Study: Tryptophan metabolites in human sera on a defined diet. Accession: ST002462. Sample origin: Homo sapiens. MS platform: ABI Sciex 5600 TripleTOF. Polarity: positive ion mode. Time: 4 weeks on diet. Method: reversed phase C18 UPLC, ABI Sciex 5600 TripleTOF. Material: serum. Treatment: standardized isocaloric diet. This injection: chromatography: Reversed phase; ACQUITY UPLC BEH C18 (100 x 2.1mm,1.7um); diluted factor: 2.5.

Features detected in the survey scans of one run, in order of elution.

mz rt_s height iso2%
291.262 948 1.0e2 -
155.121 948 7.0e1 -
297.277 952 5.9e2 -
173.096 952 2.7e2 -
337.275 952 2.7e2 -
353.221 952 1.5e2 -
158.978 952 8.8e1 -
207.195 952 8.8e1 -
449.417 955 7.1e2 -
297.314 955 4.3e2 -
465.414 955 3.9e2 -
431.405 955 3.4e2 -
367.379 955 2.6e2 -
431.329 955 2.2e2 -
415.202 955 2.0e2 -
435.401 955 1.9e2 -
361.351 955 1.8e2 -
383.374 955 1.6e2 -
389.348 955 1.2e2 -
341.237 955 1.2e2 -
342.319 957 5.4e2 -
382.271 957 2.9e2 -
235.231 957 2.8e2 -
397.276 957 2.6e2 -
253.245 957 2.4e2 -
307.296 957 2.0e2 -
239.116 957 1.9e2 -
185.134 957 1.8e2 -
323.261 957 1.6e2 -
350.296 957 1.3e2 -
323.185 957 1.1e2 -
84.966 957 1.1e2 -
489.884 957 1.1e2 -
364.298 957 1.0e2 -
115.973 957 9.7e1 -
193.142 957 9.0e1 -
149.107 957 8.2e1 -
163.128 957 7.5e1 -
399.271 961 6.5e2 -
302.280 961 2.6e2 -
